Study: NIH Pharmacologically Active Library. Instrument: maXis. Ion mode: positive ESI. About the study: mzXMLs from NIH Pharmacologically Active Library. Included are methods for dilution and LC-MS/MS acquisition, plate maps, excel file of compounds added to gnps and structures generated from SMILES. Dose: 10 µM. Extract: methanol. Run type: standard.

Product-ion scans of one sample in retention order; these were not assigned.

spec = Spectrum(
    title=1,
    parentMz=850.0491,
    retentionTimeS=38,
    mass_to_charge=np.array([127.994, 152.950, 155.977, 194.027, 199.983, 299.924, 348.974, 359.949, 388.995, 411.946, 431.945, 441.979, 462.005, 472.935, 496.747, 563.963, 564.963, 612.045, 648.583, 675.976, 808.002, 809.003]),
    y=np.array([225, 214, 204, 251, 230, 194, 246, 188, 178, 235, 241, 220, 225, 214, 194, 209, 272, 309, 188, 251, 999, 486])
)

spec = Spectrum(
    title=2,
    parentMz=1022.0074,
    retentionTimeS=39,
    mass_to_charge=np.array([89.034, 101.005, 101.024, 128.941, 155.076, 291.070, 417.222, 528.457, 637.952, 654.843, 794.109, 836.644, 921.995, 942.621, 943.550, 943.986, 944.124, 944.990, 945.544, 946.009, 951.029, 1005.941]),
    y=np.array([244, 250, 274, 357, 339, 190, 178, 297, 202, 166, 190, 309, 262, 208, 166, 999, 196, 428, 226, 208, 166, 190])
)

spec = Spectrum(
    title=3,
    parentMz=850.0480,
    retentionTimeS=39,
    mass_to_charge=np.array([166.030, 245.936, 248.905, 254.974, 324.225, 409.957, 487.761, 495.976, 521.026, 542.787, 583.974, 633.651, 646.699, 651.267, 655.942, 675.974, 676.997, 691.728, 807.997, 808.176, 809.002, 809.984]),
    y=np.array([164, 204, 178, 169, 173, 182, 213, 178, 204, 160, 178, 173, 200, 160, 178, 289, 213, 195, 999, 160, 444, 226])
)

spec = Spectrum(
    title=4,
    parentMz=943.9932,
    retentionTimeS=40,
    mass_to_charge=np.array([107.961, 226.952, 318.104, 377.466, 397.028, 410.860, 424.978, 515.765, 547.900, 557.745, 565.956, 570.765, 628.726, 640.670, 688.465, 755.023, 755.734, 758.697, 772.619, 778.794, 830.008, 943.991]),
    y=np.array([294, 246, 240, 128, 283, 267, 283, 139, 240, 155, 224, 187, 203, 198, 192, 150, 208, 155, 166, 134, 155, 999])
)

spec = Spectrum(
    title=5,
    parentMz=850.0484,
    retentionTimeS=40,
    mass_to_charge=np.array([175.989, 216.960, 221.925, 236.960, 245.922, 267.031, 309.978, 320.915, 328.955, 351.276, 391.397, 417.983, 501.001, 530.633, 543.953, 636.063, 675.981, 693.988, 695.995, 804.688, 808.004, 808.984]),
    y=np.array([121, 134, 119, 111, 116, 136, 154, 111, 111, 103, 129, 103, 114, 136, 154, 111, 209, 174, 141, 126, 999, 252])
)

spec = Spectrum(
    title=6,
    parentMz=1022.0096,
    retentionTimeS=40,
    mass_to_charge=np.array([145.024, 442.494, 451.478, 499.795, 519.496, 527.017, 627.788, 629.839, 666.794, 671.062, 771.081, 791.834, 812.788, 882.966, 898.971, 943.981, 944.094, 944.949, 944.964, 944.990, 945.009, 945.993]),
    y=np.array([306, 549, 333, 342, 342, 306, 459, 315, 252, 261, 288, 387, 261, 315, 351, 999, 324, 603, 495, 261, 315, 315])
)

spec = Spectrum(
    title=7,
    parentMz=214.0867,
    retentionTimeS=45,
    mass_to_charge=np.array([117.065, 118.066, 119.041, 119.071, 120.009, 136.076, 140.015, 156.963, 177.026, 189.031]),
    y=np.array([318, 999, 318, 495, 168, 380, 380, 336, 362, 256])
)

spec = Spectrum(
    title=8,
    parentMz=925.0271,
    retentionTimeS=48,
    mass_to_charge=np.array([229.928, 247.931, 299.928, 321.932, 412.940, 431.947, 433.947, 434.951, 453.956, 454.933, 523.964, 545.960, 565.958, 566.945, 657.977, 677.977, 678.969, 789.993, 790.992, 791.996, 922.009, 923.012]),
    y=np.array([15, 15, 21, 53, 15, 15, 33, 16, 19, 29, 23, 18, 43, 23, 30, 98, 24, 134, 37, 14, 999, 330])
)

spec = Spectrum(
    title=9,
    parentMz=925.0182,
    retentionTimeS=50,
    mass_to_charge=np.array([175.993, 229.925, 238.953, 247.933, 321.928, 411.933, 431.944, 433.944, 451.952, 453.947, 454.934, 543.961, 545.956, 565.959, 566.943, 677.970, 678.975, 789.985, 791.002, 808.029, 922.010, 923.009]),
    y=np.array([19, 17, 17, 20, 24, 15, 15, 22, 15, 43, 15, 19, 24, 61, 21, 67, 40, 106, 27, 15, 999, 327])
)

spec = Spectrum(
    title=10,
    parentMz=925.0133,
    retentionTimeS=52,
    mass_to_charge=np.array([175.988, 247.934, 250.913, 321.933, 339.955, 341.935, 433.940, 453.946, 454.932, 545.951, 565.966, 566.954, 655.966, 657.970, 677.977, 678.970, 789.993, 790.982, 791.989, 922.008, 922.173, 923.014]),
    y=np.array([23, 15, 20, 47, 15, 18, 21, 22, 17, 33, 25, 31, 15, 19, 99, 37, 103, 35, 15, 999, 15, 354])
)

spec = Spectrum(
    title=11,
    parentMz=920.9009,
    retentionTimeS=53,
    mass_to_charge=np.array([175.988, 248.919, 250.914, 258.956, 299.929, 319.931, 321.929, 341.935, 342.912, 433.947, 451.955, 453.948, 454.940, 545.955, 565.964, 566.955, 657.965, 677.979, 678.978, 789.991, 790.993, 807.993]),
    y=np.array([74, 92, 70, 85, 71, 82, 216, 176, 136, 133, 196, 190, 100, 179, 578, 79, 160, 908, 190, 999, 150, 97])
)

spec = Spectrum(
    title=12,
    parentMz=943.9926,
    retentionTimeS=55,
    mass_to_charge=np.array([101.000, 159.033, 159.060, 251.089, 291.077, 314.049, 453.786, 498.483, 498.883, 498.999, 587.823, 602.477, 617.469, 730.867, 738.889, 784.972, 803.769, 857.358, 869.112, 912.147, 941.118, 943.987]),
    y=np.array([200, 230, 242, 272, 224, 230, 242, 321, 206, 303, 224, 236, 194, 200, 285, 224, 206, 200, 321, 327, 375, 999])
)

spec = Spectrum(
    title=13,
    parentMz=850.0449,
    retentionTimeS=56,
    mass_to_charge=np.array([175.989, 199.997, 226.994, 233.961, 291.930, 391.941, 411.926, 433.850, 439.222, 495.413, 543.952, 560.103, 563.966, 589.069, 655.976, 675.782, 675.976, 676.026, 807.458, 808.004, 808.119, 809.014]),
    y=np.array([216, 246, 162, 171, 216, 200, 166, 233, 179, 162, 300, 221, 325, 208, 287, 171, 312, 171, 250, 999, 191, 558])
)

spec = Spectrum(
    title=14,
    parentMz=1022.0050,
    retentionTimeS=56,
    mass_to_charge=np.array([101.006, 235.025, 291.280, 473.000, 519.487, 545.926, 628.198, 649.217, 650.861, 722.272, 769.949, 805.180, 923.870, 943.997, 944.991, 945.146, 979.517, 1001.912, 1011.941]),
    y=np.array([287, 98, 69, 218, 155, 149, 264, 75, 57, 132, 52, 75, 224, 999, 224, 172, 121, 52, 126])
)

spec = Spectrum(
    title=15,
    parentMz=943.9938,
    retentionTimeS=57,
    mass_to_charge=np.array([133.980, 168.977, 226.958, 302.906, 338.220, 345.832, 405.031, 442.988, 453.951, 498.492, 505.811, 514.834, 525.889, 593.230, 645.783, 681.859, 727.228, 769.982, 829.315, 867.944, 903.021, 943.987]),
    y=np.array([122, 116, 168, 131, 99, 157, 87, 90, 119, 131, 93, 107, 131, 93, 157, 148, 110, 90, 107, 96, 110, 999])
)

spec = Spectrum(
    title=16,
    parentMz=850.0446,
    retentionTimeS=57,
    mass_to_charge=np.array([175.989, 185.946, 245.953, 276.970, 335.123, 339.939, 398.040, 411.934, 460.983, 523.009, 556.425, 583.988, 635.961, 795.523, 807.910, 807.998, 808.115, 808.357, 808.842, 808.988, 809.105, 810.004]),
    y=np.array([97, 88, 147, 109, 84, 113, 86, 102, 109, 116, 86, 88, 111, 95, 122, 999, 145, 86, 100, 299, 120, 91])
)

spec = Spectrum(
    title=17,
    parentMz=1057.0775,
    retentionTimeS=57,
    mass_to_charge=np.array([136.075, 137.080, 227.039, 236.997, 302.231, 363.116, 585.413, 592.561, 599.032, 647.767, 676.833, 727.813, 776.036, 834.809, 869.610, 897.992, 921.977, 929.171, 943.985, 944.840, 945.005, 945.984]),
    y=np.array([999, 376, 248, 233, 398, 263, 278, 353, 255, 233, 248, 225, 270, 233, 323, 308, 210, 210, 834, 338, 218, 293])
)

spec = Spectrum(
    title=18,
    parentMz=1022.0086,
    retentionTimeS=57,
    mass_to_charge=np.array([159.025, 206.984, 291.063, 313.052, 350.854, 405.336, 419.763, 519.487, 768.061, 777.889, 790.261, 803.678, 836.000, 868.683, 943.800, 944.000, 944.387, 944.962, 945.929, 946.003, 961.979, 995.979]),
    y=np.array([188, 170, 242, 218, 218, 212, 303, 242, 224, 224, 182, 164, 200, 212, 315, 999, 188, 242, 194, 170, 170, 157])
)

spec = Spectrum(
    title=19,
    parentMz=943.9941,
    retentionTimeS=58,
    mass_to_charge=np.array([291.073, 404.078, 424.970, 433.079, 453.476, 485.430, 499.003, 571.774, 575.945, 578.432, 657.958, 678.937, 716.640, 727.432, 788.577, 791.005, 882.392, 886.719, 901.974, 912.658, 928.606, 943.992]),
    y=np.array([229, 229, 229, 234, 167, 153, 201, 143, 177, 253, 158, 196, 148, 148, 196, 186, 143, 182, 153, 148, 148, 999])
)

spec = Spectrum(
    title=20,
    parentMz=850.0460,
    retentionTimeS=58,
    mass_to_charge=np.array([131.960, 134.993, 173.996, 175.992, 185.954, 187.943, 230.927, 235.981, 243.953, 291.070, 431.957, 451.968, 524.822, 543.929, 580.161, 618.814, 640.533, 655.961, 675.969, 736.716, 808.002, 809.000]),
    y=np.array([103, 136, 141, 113, 106, 118, 121, 106, 103, 118, 113, 106, 123, 113, 113, 108, 123, 189, 239, 126, 999, 390])
)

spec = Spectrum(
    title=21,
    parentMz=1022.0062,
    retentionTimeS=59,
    mass_to_charge=np.array([101.987, 250.916, 317.161, 545.759, 594.409, 645.712, 651.206, 683.648, 719.103, 735.080, 790.826, 831.672, 876.025, 936.081, 944.002, 944.375, 944.992, 945.015, 977.947, 983.912, 997.305, 1005.903]),
    y=np.array([448, 338, 283, 150, 433, 252, 283, 165, 212, 252, 299, 205, 212, 134, 999, 197, 220, 205, 197, 244, 71, 142])
)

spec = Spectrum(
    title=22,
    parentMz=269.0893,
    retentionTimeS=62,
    mass_to_charge=np.array([56.979, 95.896, 107.928, 110.970, 122.951, 131.056, 137.047, 137.955, 161.100, 164.914, 173.136, 183.104, 208.951]),
    y=np.array([179, 179, 179, 208, 184, 37, 999, 37, 86, 163, 110, 167, 184])
)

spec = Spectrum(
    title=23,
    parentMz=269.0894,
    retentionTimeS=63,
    mass_to_charge=np.array([77.100, 81.072, 92.899, 98.978, 110.037, 116.963, 119.037, 125.960, 137.046, 184.054, 219.851]),
    y=np.array([134, 47, 100, 125, 152, 40, 168, 37, 999, 87, 174])
)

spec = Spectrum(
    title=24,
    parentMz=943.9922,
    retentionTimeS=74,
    mass_to_charge=np.array([282.298, 284.996, 391.244, 424.474, 433.899, 442.490, 451.495, 451.990, 480.479, 507.494, 515.819, 519.714, 525.424, 548.277, 571.388, 594.661, 599.729, 629.140, 711.709, 722.796, 808.996, 943.994]),
    y=np.array([162, 101, 182, 105, 128, 182, 149, 105, 118, 196, 165, 105, 105, 138, 98, 159, 122, 105, 118, 138, 128, 999])
)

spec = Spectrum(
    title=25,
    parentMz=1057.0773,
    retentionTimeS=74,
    mass_to_charge=np.array([101.949, 135.004, 136.010, 136.072, 137.080, 140.064, 321.932, 440.880, 549.909, 647.727, 677.957, 743.875, 787.812, 851.697, 917.830, 922.981, 943.974, 945.000, 945.978, 946.992, 986.524, 993.971]),
    y=np.array([125, 153, 125, 428, 178, 108, 132, 139, 101, 132, 167, 97, 111, 101, 143, 181, 999, 160, 129, 97, 167, 160])
)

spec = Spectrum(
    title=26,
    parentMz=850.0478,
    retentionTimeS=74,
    mass_to_charge=np.array([173.996, 175.992, 236.963, 275.934, 319.935, 320.933, 340.912, 411.924, 431.946, 462.989, 529.735, 543.976, 583.989, 586.858, 627.963, 675.979, 696.999, 795.512, 807.999, 808.130, 809.010, 809.995]),
    y=np.array([130, 107, 124, 147, 104, 121, 104, 107, 116, 110, 119, 104, 102, 110, 99, 274, 102, 113, 999, 135, 200, 113])
)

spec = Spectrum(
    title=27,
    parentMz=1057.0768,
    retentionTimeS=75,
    mass_to_charge=np.array([115.100, 136.076, 137.084, 239.236, 251.102, 439.076, 512.849, 519.764, 544.769, 554.521, 647.874, 689.840, 705.886, 774.003, 800.358, 829.991, 884.813, 943.990, 944.966, 945.957, 946.005, 993.965]),
    y=np.array([267, 999, 212, 166, 141, 161, 227, 227, 207, 172, 192, 217, 202, 146, 156, 207, 182, 893, 212, 192, 207, 192])
)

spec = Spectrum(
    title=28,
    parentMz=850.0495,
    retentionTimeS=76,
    mass_to_charge=np.array([62.931, 153.998, 179.986, 187.949, 256.955, 299.927, 320.920, 376.883, 431.950, 482.951, 563.967, 564.932, 568.988, 628.691, 628.966, 655.959, 675.980, 695.980, 807.998, 808.998, 809.987, 810.220]),
    y=np.array([95, 102, 118, 102, 128, 110, 125, 97, 100, 118, 100, 130, 120, 107, 110, 100, 404, 112, 999, 301, 146, 118])
)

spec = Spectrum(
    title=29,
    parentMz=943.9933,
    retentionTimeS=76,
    mass_to_charge=np.array([107.967, 309.975, 413.912, 421.236, 424.478, 433.261, 444.838, 478.827, 509.488, 565.978, 661.788, 668.039, 707.701, 739.993, 750.758, 752.755, 769.938, 790.009, 801.186, 901.957, 941.466, 943.988]),
    y=np.array([126, 157, 145, 149, 214, 145, 126, 172, 161, 168, 142, 142, 157, 165, 138, 138, 157, 176, 210, 126, 176, 999])
)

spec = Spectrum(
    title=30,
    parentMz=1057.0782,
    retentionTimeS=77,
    mass_to_charge=np.array([114.103, 127.949, 136.075, 137.085, 304.942, 451.812, 525.867, 605.725, 671.773, 687.792, 718.746, 725.576, 796.854, 829.354, 838.517, 944.000, 944.973, 945.050, 945.996, 946.070, 995.904, 1008.980]),
    y=np.array([149, 152, 999, 184, 116, 97, 123, 110, 100, 152, 145, 103, 149, 129, 91, 731, 288, 120, 171, 133, 110, 120])
)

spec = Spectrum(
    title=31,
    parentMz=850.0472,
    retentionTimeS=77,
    mass_to_charge=np.array([161.031, 193.986, 208.930, 234.971, 248.918, 256.961, 319.903, 359.953, 372.126, 474.811, 494.890, 543.957, 583.979, 618.869, 656.040, 675.978, 676.103, 807.996, 808.997, 809.981, 809.996, 810.014]),
    y=np.array([151, 175, 185, 135, 151, 172, 145, 145, 141, 124, 128, 124, 151, 178, 155, 276, 145, 999, 282, 165, 131, 138])
)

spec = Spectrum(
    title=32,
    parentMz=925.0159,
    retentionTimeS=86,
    mass_to_charge=np.array([321.930, 339.940, 341.935, 342.925, 433.943, 451.959, 453.948, 545.953, 546.956, 563.964, 565.962, 566.958, 657.970, 675.988, 677.975, 678.976, 769.997, 789.990, 791.003, 922.009, 923.015, 925.029]),
    y=np.array([30, 22, 21, 25, 18, 21, 46, 20, 21, 33, 136, 25, 25, 27, 105, 54, 19, 113, 43, 999, 433, 28])
)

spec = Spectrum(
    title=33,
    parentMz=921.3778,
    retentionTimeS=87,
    mass_to_charge=np.array([229.920, 238.953, 247.937, 321.933, 339.940, 341.938, 342.922, 431.964, 433.943, 453.949, 523.948, 543.956, 545.956, 563.957, 565.966, 566.971, 657.970, 677.975, 678.980, 789.990, 790.991, 808.008]),
    y=np.array([89, 82, 121, 240, 105, 112, 97, 81, 111, 343, 101, 107, 134, 89, 456, 88, 93, 569, 122, 999, 209, 78])
)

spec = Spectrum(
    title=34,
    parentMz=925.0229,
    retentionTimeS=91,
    mass_to_charge=np.array([229.924, 236.960, 245.939, 247.933, 250.908, 319.931, 321.926, 431.949, 433.942, 453.947, 454.933, 525.950, 545.960, 565.957, 677.975, 678.979, 769.968, 789.989, 790.996, 922.011, 923.014, 925.022]),
    y=np.array([26, 13, 13, 23, 16, 19, 27, 13, 22, 41, 15, 14, 31, 46, 86, 27, 14, 118, 31, 999, 343, 23])
)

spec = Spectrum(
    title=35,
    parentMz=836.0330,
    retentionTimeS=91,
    mass_to_charge=np.array([77.880, 136.080, 175.032, 216.951, 331.222, 342.973, 386.960, 407.828, 432.926, 445.825, 474.941, 518.734, 522.804, 541.856, 577.743, 580.871, 593.124, 656.973, 675.974, 789.355, 807.978, 808.996]),
    y=np.array([425, 366, 415, 376, 386, 554, 445, 237, 366, 257, 297, 267, 346, 287, 465, 247, 247, 366, 287, 247, 999, 336])
)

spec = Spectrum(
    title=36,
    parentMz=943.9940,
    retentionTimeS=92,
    mass_to_charge=np.array([107.969, 425.458, 442.473, 442.502, 480.985, 482.479, 507.491, 512.921, 607.313, 616.020, 624.820, 636.797, 654.038, 657.958, 661.537, 750.736, 769.601, 784.625, 863.996, 901.999, 927.502, 943.994]),
    y=np.array([151, 156, 169, 186, 156, 173, 229, 143, 156, 225, 190, 125, 104, 281, 87, 125, 143, 87, 147, 121, 156, 999])
)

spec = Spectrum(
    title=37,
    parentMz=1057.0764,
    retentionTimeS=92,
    mass_to_charge=np.array([114.099, 136.076, 137.077, 139.011, 207.259, 294.004, 546.038, 654.878, 743.875, 846.981, 877.339, 908.082, 922.013, 924.051, 933.574, 942.700, 943.868, 943.912, 943.988, 944.069, 944.971, 945.013]),
    y=np.array([212, 216, 404, 158, 183, 175, 266, 125, 129, 175, 125, 129, 125, 125, 133, 187, 142, 129, 999, 133, 225, 579])
)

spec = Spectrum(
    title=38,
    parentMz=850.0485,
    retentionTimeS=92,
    mass_to_charge=np.array([129.990, 175.993, 221.975, 299.931, 301.885, 317.945, 319.949, 340.953, 391.921, 431.929, 451.942, 475.974, 479.001, 486.926, 543.964, 563.966, 584.959, 677.009, 808.002, 808.425, 809.002, 809.999]),
    y=np.array([95, 100, 93, 111, 139, 130, 90, 95, 109, 109, 104, 107, 102, 100, 90, 139, 125, 107, 999, 97, 232, 111])
)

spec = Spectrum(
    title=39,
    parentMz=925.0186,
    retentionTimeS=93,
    mass_to_charge=np.array([229.923, 245.942, 247.933, 319.932, 321.929, 341.936, 342.926, 411.933, 433.945, 453.953, 454.935, 545.949, 565.963, 655.970, 657.975, 677.975, 678.976, 789.989, 790.984, 791.988, 922.008, 923.009]),
    y=np.array([17, 12, 13, 16, 27, 22, 13, 13, 31, 12, 19, 31, 35, 18, 16, 102, 27, 79, 35, 12, 999, 330])
)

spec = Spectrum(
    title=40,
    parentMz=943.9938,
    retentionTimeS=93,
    mass_to_charge=np.array([198.045, 223.082, 277.941, 310.167, 351.716, 411.962, 451.473, 480.492, 540.846, 564.151, 565.978, 588.890, 635.406, 657.968, 725.635, 746.814, 790.110, 830.008, 921.760, 922.007, 929.662, 943.991]),
    y=np.array([128, 221, 156, 136, 213, 148, 165, 165, 112, 136, 128, 108, 152, 116, 116, 165, 120, 104, 160, 152, 104, 999])
)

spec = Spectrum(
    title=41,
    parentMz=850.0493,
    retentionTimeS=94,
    mass_to_charge=np.array([153.051, 175.995, 176.018, 176.994, 227.924, 229.815, 245.935, 269.120, 306.899, 340.938, 421.976, 429.957, 451.960, 482.011, 536.347, 543.947, 555.820, 695.964, 806.061, 807.095, 807.997, 808.998]),
    y=np.array([103, 109, 88, 123, 86, 86, 109, 80, 107, 154, 88, 92, 92, 99, 88, 97, 80, 92, 90, 88, 999, 257])
)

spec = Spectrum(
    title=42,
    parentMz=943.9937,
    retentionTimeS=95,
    mass_to_charge=np.array([191.207, 272.053, 286.830, 374.757, 404.475, 404.883, 474.386, 600.934, 657.943, 657.980, 669.953, 688.805, 712.484, 746.368, 749.939, 781.167, 796.562, 876.744, 901.956, 922.019, 934.121, 943.987]),
    y=np.array([151, 122, 200, 258, 141, 195, 234, 88, 117, 171, 88, 249, 156, 205, 146, 93, 136, 141, 132, 180, 112, 999])
)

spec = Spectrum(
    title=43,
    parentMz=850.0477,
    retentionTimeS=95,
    mass_to_charge=np.array([192.942, 239.960, 245.936, 267.018, 268.934, 366.946, 431.953, 451.946, 455.997, 459.109, 470.890, 496.898, 554.015, 563.968, 635.968, 675.963, 693.974, 741.813, 807.842, 807.999, 809.016, 809.984]),
    y=np.array([155, 158, 139, 164, 177, 142, 155, 164, 161, 161, 132, 135, 126, 232, 168, 229, 248, 164, 132, 999, 400, 229])
)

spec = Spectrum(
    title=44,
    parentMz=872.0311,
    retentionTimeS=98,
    mass_to_charge=np.array([85.971, 141.841, 175.849, 274.943, 293.915, 370.910, 393.199, 546.805, 652.202, 713.159, 736.807, 827.487, 829.972, 830.949, 830.989, 831.827, 833.062, 872.035]),
    y=np.array([55, 35, 62, 215, 319, 194, 222, 270, 305, 257, 333, 69, 999, 166, 222, 49, 146, 187])
)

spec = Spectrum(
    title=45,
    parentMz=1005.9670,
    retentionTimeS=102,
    mass_to_charge=np.array([157.083, 161.014, 298.939, 381.444, 465.962, 528.947, 572.873, 633.671, 711.677, 721.352, 790.960, 791.974, 799.806, 839.340, 885.339, 902.007, 918.427, 929.917, 943.947, 943.999, 944.992, 1005.971]),
    y=np.array([423, 317, 490, 355, 288, 279, 288, 211, 298, 384, 327, 365, 375, 192, 336, 230, 250, 269, 221, 269, 500, 999])
)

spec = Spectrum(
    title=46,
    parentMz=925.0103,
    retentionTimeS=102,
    mass_to_charge=np.array([259.954, 319.936, 321.932, 340.927, 451.949, 453.948, 461.992, 545.961, 565.963, 627.974, 654.094, 655.972, 657.969, 675.988, 677.970, 678.976, 789.985, 790.994, 807.992, 921.779, 922.009, 923.012]),
    y=np.array([14, 14, 25, 12, 15, 32, 14, 31, 62, 12, 14, 18, 21, 19, 72, 24, 106, 34, 20, 12, 999, 287])
)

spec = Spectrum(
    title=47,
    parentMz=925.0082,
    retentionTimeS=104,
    mass_to_charge=np.array([175.986, 236.961, 247.935, 250.912, 321.929, 339.943, 341.933, 411.942, 431.946, 433.939, 453.946, 543.959, 565.961, 566.951, 677.970, 678.970, 679.980, 789.991, 790.994, 922.009, 922.167, 923.013]),
    y=np.array([19, 15, 38, 16, 30, 15, 19, 14, 19, 27, 39, 15, 61, 17, 103, 46, 16, 103, 27, 999, 18, 344])
)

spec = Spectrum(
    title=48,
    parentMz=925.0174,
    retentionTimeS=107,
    mass_to_charge=np.array([247.935, 250.915, 319.941, 321.932, 342.924, 433.946, 453.946, 454.927, 545.956, 565.960, 566.953, 655.985, 657.969, 675.977, 677.978, 678.966, 769.980, 789.992, 790.991, 922.010, 923.011, 925.023]),
    y=np.array([36, 13, 13, 19, 14, 22, 21, 12, 29, 45, 18, 11, 15, 20, 75, 20, 12, 114, 37, 999, 300, 21])
)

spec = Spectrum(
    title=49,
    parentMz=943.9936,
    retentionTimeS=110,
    mass_to_charge=np.array([162.020, 315.886, 397.469, 425.458, 498.985, 507.504, 520.758, 577.757, 602.193, 608.760, 700.529, 770.960, 776.163, 829.950, 857.975, 885.938, 900.003, 901.995, 902.070, 907.129, 907.488, 943.993]),
    y=np.array([259, 158, 180, 232, 180, 188, 123, 219, 149, 140, 188, 145, 114, 184, 123, 114, 153, 127, 127, 162, 127, 999])
)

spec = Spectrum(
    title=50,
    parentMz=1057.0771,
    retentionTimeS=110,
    mass_to_charge=np.array([132.979, 133.986, 136.071, 154.084, 284.892, 391.874, 524.790, 550.824, 633.802, 646.673, 678.004, 701.715, 764.739, 845.788, 917.854, 943.992, 944.124, 944.984, 945.969, 946.019, 949.409, 1042.970]),
    y=np.array([184, 230, 943, 132, 124, 201, 132, 154, 115, 132, 162, 158, 137, 213, 137, 999, 175, 427, 115, 171, 115, 149])
)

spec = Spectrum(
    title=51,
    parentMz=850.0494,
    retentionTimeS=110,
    mass_to_charge=np.array([135.002, 147.967, 153.990, 247.930, 297.931, 328.957, 338.191, 348.959, 359.956, 390.960, 411.950, 431.957, 543.969, 655.963, 656.989, 675.984, 676.021, 807.502, 807.846, 807.992, 809.003, 811.018]),
    y=np.array([115, 126, 134, 115, 113, 110, 121, 115, 144, 118, 110, 118, 155, 273, 123, 207, 155, 115, 144, 999, 472, 115])
)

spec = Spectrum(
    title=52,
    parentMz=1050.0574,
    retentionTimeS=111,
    mass_to_charge=np.array([108.906, 120.982, 129.051, 223.847, 571.051, 579.251, 633.947, 667.642, 684.664, 729.070, 734.168, 795.888, 814.065, 831.999, 835.879, 863.926, 882.056, 918.107, 943.964, 960.640, 1005.973, 1006.983]),
    y=np.array([291, 437, 999, 541, 333, 281, 427, 364, 281, 354, 448, 375, 333, 448, 239, 343, 343, 291, 219, 281, 343, 219])
)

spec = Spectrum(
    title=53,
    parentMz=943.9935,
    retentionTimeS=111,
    mass_to_charge=np.array([345.148, 372.898, 419.922, 424.482, 433.485, 442.480, 498.994, 528.915, 598.829, 634.819, 637.937, 656.744, 657.957, 694.930, 736.818, 789.998, 815.241, 840.165, 887.982, 892.002, 922.037, 943.995]),
    y=np.array([132, 148, 85, 135, 104, 132, 132, 107, 91, 116, 97, 166, 88, 135, 94, 154, 97, 126, 107, 101, 138, 999])
)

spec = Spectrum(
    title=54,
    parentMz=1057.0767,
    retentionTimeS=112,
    mass_to_charge=np.array([133.989, 134.960, 136.077, 268.001, 462.287, 606.670, 633.456, 753.202, 796.657, 802.099, 803.960, 873.070, 882.889, 889.311, 903.858, 943.415, 943.997, 944.958, 945.000, 945.954, 977.940, 1019.978]),
    y=np.array([150, 133, 370, 207, 214, 160, 150, 153, 163, 116, 153, 126, 143, 126, 129, 122, 999, 306, 336, 119, 194, 116])
)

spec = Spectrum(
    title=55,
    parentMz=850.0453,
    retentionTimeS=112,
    mass_to_charge=np.array([168.940, 177.983, 191.020, 236.963, 276.990, 285.944, 309.971, 319.931, 347.930, 370.964, 451.946, 472.917, 500.976, 523.962, 544.968, 557.008, 563.964, 675.977, 693.991, 808.002, 809.004, 813.054]),
    y=np.array([98, 96, 94, 94, 91, 111, 94, 104, 87, 100, 106, 121, 85, 140, 113, 94, 142, 255, 100, 999, 149, 94])
)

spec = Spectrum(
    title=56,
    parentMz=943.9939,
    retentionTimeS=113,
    mass_to_charge=np.array([87.025, 187.060, 259.946, 341.751, 433.472, 435.194, 443.000, 457.260, 500.529, 518.911, 576.046, 588.064, 610.776, 649.724, 653.885, 729.086, 829.974, 901.479, 902.000, 903.009, 906.427, 943.986]),
    y=np.array([76, 90, 108, 87, 124, 79, 169, 66, 108, 103, 119, 87, 82, 74, 105, 61, 111, 58, 129, 92, 50, 999])
)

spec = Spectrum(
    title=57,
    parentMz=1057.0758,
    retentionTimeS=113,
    mass_to_charge=np.array([129.050, 131.097, 136.076, 137.077, 162.038, 438.880, 552.189, 671.366, 677.998, 693.671, 709.052, 723.620, 732.018, 747.968, 943.995, 944.124, 944.235, 944.999, 946.009, 960.647, 995.954, 1021.657]),
    y=np.array([195, 195, 563, 200, 154, 186, 159, 209, 154, 209, 141, 241, 145, 168, 999, 200, 154, 213, 145, 145, 164, 145])
)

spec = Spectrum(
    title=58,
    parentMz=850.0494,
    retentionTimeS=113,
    mass_to_charge=np.array([291.929, 328.971, 339.935, 407.274, 427.835, 462.005, 524.954, 543.951, 544.931, 563.977, 564.965, 585.856, 627.988, 652.776, 675.976, 678.942, 790.524, 807.712, 807.991, 808.136, 809.009, 810.018]),
    y=np.array([235, 202, 240, 197, 221, 216, 216, 245, 226, 317, 211, 255, 207, 221, 312, 211, 216, 197, 999, 221, 859, 240])
)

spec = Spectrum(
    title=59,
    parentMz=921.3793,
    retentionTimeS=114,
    mass_to_charge=np.array([238.952, 256.959, 299.926, 319.931, 321.932, 341.933, 431.943, 433.946, 453.951, 454.939, 469.811, 545.961, 565.965, 566.958, 635.962, 657.967, 676.014, 677.977, 678.982, 680.002, 789.989, 790.998]),
    y=np.array([67, 79, 76, 64, 225, 105, 73, 165, 187, 117, 115, 137, 432, 73, 89, 146, 72, 834, 247, 71, 999, 235])
)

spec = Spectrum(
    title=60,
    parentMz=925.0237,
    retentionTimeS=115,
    mass_to_charge=np.array([175.989, 238.957, 250.911, 319.941, 321.931, 341.941, 431.954, 433.946, 453.957, 565.971, 566.959, 657.969, 675.988, 677.973, 678.975, 789.984, 790.996, 807.984, 921.835, 922.011, 922.215, 923.015]),
    y=np.array([20, 18, 34, 17, 27, 17, 18, 29, 39, 41, 20, 16, 26, 124, 30, 76, 49, 19, 22, 999, 17, 412])
)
